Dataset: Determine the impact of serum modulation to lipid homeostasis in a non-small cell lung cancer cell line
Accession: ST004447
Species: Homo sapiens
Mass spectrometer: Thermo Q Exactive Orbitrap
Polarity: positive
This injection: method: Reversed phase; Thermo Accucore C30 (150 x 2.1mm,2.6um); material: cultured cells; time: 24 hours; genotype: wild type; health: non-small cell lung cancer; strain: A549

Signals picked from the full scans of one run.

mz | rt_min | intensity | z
736.694 | 17.84 | 1.2e5 | -
625.518 | 17.85 | 7.7e5 | 1
577.125 | 17.85 | 5.4e5 | -
774.564 | 17.85 | 2.8e5 | -
780.604 | 17.85 | 2.7e5 | -
779.580 | 17.86 | 7.1e5 | -
781.588 | 17.86 | 6.9e5 | 1
615.178 | 17.86 | 4.0e5 | -
782.610 | 17.86 | 3.7e5 | 1
628.527 | 17.86 | 3.2e5 | -
919.640 | 17.86 | 2.7e5 | -
792.531 | 17.86 | 2.0e5 | -
816.691 | 17.86 | 2.0e5 | -
592.569 | 17.86 | 1.8e5 | -
372.100 | 17.86 | 1.7e5 | -
776.570 | 17.87 | 4.0e5 | -
336.310 | 17.87 | 1.5e5 | -
780.585 | 17.87 | 6.9e5 | -
341.108 | 17.87 | 5.7e5 | -
778.576 | 17.87 | 5.3e5 | -
811.673 | 17.87 | 5.0e5 | 1
740.559 | 17.87 | 4.0e5 | -
851.250 | 17.87 | 1.3e5 | -
343.295 | 17.87 | 1.2e5 | -
791.528 | 17.88 | 4.2e5 | -
773.561 | 17.88 | 3.5e5 | -
817.694 | 17.88 | 3.3e5 | -
810.670 | 17.88 | 3.0e5 | -
638.607 | 17.88 | 2.9e5 | -
810.500 | 17.88 | 2.1e5 | -
700.539 | 17.88 | 1.6e5 | -
417.729 | 17.88 | 1.5e5 | -
908.237 | 17.89 | 4.3e5 | 1
815.687 | 17.89 | 4.3e5 | -
415.126 | 17.89 | 3.2e5 | -
572.326 | 17.89 | 2.4e5 | -
338.216 | 17.89 | 1.4e5 | -
806.566 | 17.90 | 9.9e5 | 1
704.557 | 17.90 | 6.5e5 | -
620.565 | 17.90 | 6.3e5 | 1
814.560 | 17.90 | 2.6e5 | -
812.556 | 17.90 | 2.5e5 | -
281.050 | 17.90 | 1.7e5 | -
911.234 | 17.90 | 1.5e5 | -
371.326 | 17.90 | 1.3e5 | -
806.657 | 17.91 | 4.4e5 | -
807.660 | 17.91 | 4.4e5 | 1
707.567 | 17.91 | 2.1e5 | -
821.586 | 17.91 | 1.4e5 | -
820.604 | 17.91 | 1.3e5 | -
809.574 | 17.92 | 5.0e5 | 1
797.607 | 17.92 | 1.9e5 | -
849.609 | 17.92 | 1.4e5 | -
550.217 | 17.92 | 1.3e5 | -
823.594 | 17.93 | 1.9e5 | -
587.273 | 17.93 | 1.8e5 | -
712.337 | 17.93 | 1.5e5 | -
669.621 | 17.94 | 4.9e5 | -
299.061 | 17.94 | 3.8e5 | -
820.583 | 17.94 | 3.2e5 | -
801.600 | 17.94 | 2.7e5 | -
856.582 | 17.94 | 2.3e5 | -
303.143 | 17.94 | 2.3e5 | -
819.700 | 17.94 | 2.0e5 | -
559.424 | 17.94 | 1.9e5 | -
348.201 | 17.94 | 1.7e5 | -
843.630 | 17.95 | 5.5e5 | 1
736.528 | 17.95 | 4.4e5 | 1
797.587 | 17.95 | 2.5e5 | -
255.100 | 17.95 | 2.5e5 | -
727.559 | 17.95 | 2.2e5 | -
509.503 | 17.95 | 2.1e5 | -
859.591 | 17.95 | 2.0e5 | -
341.099 | 17.95 | 1.9e5 | -
376.395 | 17.95 | 1.3e5 | -
845.636 | 17.96 | 9.0e5 | 1
799.595 | 17.96 | 7.6e5 | -
762.527 | 17.96 | 4.0e5 | 1
726.573 | 17.97 | 7.9e5 | -
741.622 | 17.97 | 2.7e5 | 1
788.544 | 17.97 | 2.4e5 | -
765.537 | 17.97 | 1.7e5 | -
812.541 | 17.98 | 2.9e5 | -
279.158 | 17.99 | 2.3e5 | -
756.584 | 17.99 | 1.8e5 | -
692.548 | 18.00 | 7.6e5 | -
1341.589 | 18.00 | 7.5e5 | 1
712.525 | 18.00 | 2.8e5 | -
271.168 | 18.00 | 2.6e5 | -
764.519 | 18.00 | 2.5e5 | -
360.323 | 18.00 | 2.5e5 | -
322.077 | 18.00 | 1.8e5 | -
601.518 | 18.00 | 1.6e5 | -
822.599 | 18.00 | 1.6e5 | -
833.239 | 18.00 | 1.6e5 | -
777.232 | 18.00 | 1.5e5 | -
705.365 | 18.01 | 3.8e5 | -
698.263 | 18.01 | 1.8e5 | -
720.365 | 18.02 | 6.5e5 | 1
704.591 | 18.02 | 5.6e5 | -
379.237 | 18.02 | 5.0e5 | 1
694.555 | 18.02 | 4.8e5 | 1
636.496 | 18.02 | 2.8e5 | -
873.658 | 18.02 | 2.5e5 | -
266.159 | 18.02 | 2.2e5 | -
324.201 | 18.02 | 2.1e5 | -
315.195 | 18.02 | 1.8e5 | -
285.184 | 18.02 | 1.5e5 | -
867.638 | 18.03 | 6.6e5 | -
339.344 | 18.03 | 6.6e5 | -
877.672 | 18.03 | 3.1e5 | 1
225.042 | 18.03 | 2.7e5 | -
232.075 | 18.03 | 2.5e5 | -
848.270 | 18.03 | 1.9e5 | -
509.475 | 18.03 | 1.7e5 | -
844.225 | 18.03 | 1.5e5 | -
780.211 | 18.03 | 1.3e5 | -
696.562 | 18.04 | 9.0e5 | 1
875.665 | 18.04 | 2.8e5 | 1
368.388 | 18.04 | 2.3e5 | -
658.525 | 18.04 | 2.1e5 | -
701.521 | 18.04 | 1.6e5 | -
795.501 | 18.04 | 1.3e5 | -
261.087 | 18.05 | 8.1e5 | -
755.552 | 18.05 | 5.8e5 | 1
607.508 | 18.05 | 4.2e5 | 1
785.559 | 18.05 | 4.1e5 | -
779.539 | 18.05 | 2.5e5 | -
771.650 | 18.05 | 2.3e5 | -
659.536 | 18.05 | 2.3e5 | -
594.160 | 18.05 | 2.2e5 | -
768.640 | 18.05 | 2.1e5 | -
1072.306 | 18.05 | 2.1e5 | -
250.086 | 18.05 | 1.9e5 | -
481.443 | 18.05 | 1.8e5 | -
610.518 | 18.05 | 1.8e5 | -
859.330 | 18.05 | 1.7e5 | -
972.247 | 18.05 | 1.4e5 | -
299.200 | 18.05 | 1.4e5 | -
411.382 | 18.05 | 1.3e5 | -
693.551 | 18.06 | 5.1e5 | -
792.490 | 18.06 | 3.2e5 | -
404.388 | 18.06 | 3.0e5 | -
881.685 | 18.06 | 1.6e5 | -
790.742 | 18.07 | 5.2e5 | 1
698.511 | 18.07 | 4.8e5 | 1
799.534 | 18.07 | 2.9e5 | -
868.642 | 18.07 | 2.4e5 | 1
779.607 | 18.07 | 6.8e5 | -
769.643 | 18.07 | 3.0e5 | -
623.309 | 18.07 | 2.3e5 | -
803.626 | 18.08 | 7.7e5 | 1
727.595 | 18.08 | 6.9e5 | -
731.608 | 18.08 | 5.9e5 | -
782.617 | 18.08 | 5.7e5 | -
793.653 | 18.08 | 4.0e5 | -
801.620 | 18.08 | 3.7e5 | 1
733.615 | 18.08 | 2.7e5 | -
555.175 | 18.08 | 2.6e5 | -
790.643 | 18.09 | 7.4e5 | -
796.524 | 18.09 | 5.3e5 | 1
725.588 | 18.09 | 5.2e5 | -
670.186 | 18.09 | 3.8e5 | -
721.575 | 18.09 | 1.8e5 | -
808.642 | 18.10 | 6.3e5 | -
1339.779 | 18.10 | 5.1e5 | 1
722.578 | 18.10 | 4.9e5 | 1
724.585 | 18.11 | 6.4e5 | -
703.213 | 18.11 | 2.3e5 | -
782.548 | 18.11 | 2.1e5 | -
801.600 | 18.11 | 2.1e5 | -
783.621 | 18.12 | 9.3e5 | -
794.566 | 18.12 | 7.6e5 | -
780.611 | 18.12 | 4.8e5 | 1
789.559 | 18.12 | 3.7e5 | -
732.611 | 18.12 | 3.4e5 | -
827.617 | 18.12 | 2.7e5 | -
671.186 | 18.12 | 2.2e5 | -
672.183 | 18.12 | 1.8e5 | -
797.573 | 18.13 | 5.8e5 | -
825.610 | 18.13 | 4.6e5 | -
251.046 | 18.13 | 1.9e5 | -
784.622 | 18.14 | 9.0e5 | -
720.571 | 18.14 | 6.6e5 | -
495.265 | 18.14 | 6.4e5 | 1
1370.955 | 18.14 | 6.3e5 | 1
744.580 | 18.14 | 3.5e5 | -
754.611 | 18.14 | 3.0e5 | -
694.496 | 18.14 | 2.5e5 | -
389.111 | 18.14 | 2.4e5 | -
439.202 | 18.14 | 2.4e5 | -
721.506 | 18.15 | 6.4e5 | 1
788.558 | 18.15 | 6.1e5 | -
814.572 | 18.15 | 5.8e5 | 1
646.581 | 18.15 | 5.1e5 | 1
781.614 | 18.15 | 5.0e5 | -
1000.787 | 18.15 | 4.7e5 | 1
795.567 | 18.15 | 4.3e5 | -
745.584 | 18.15 | 4.0e5 | -
726.462 | 18.15 | 3.7e5 | 1
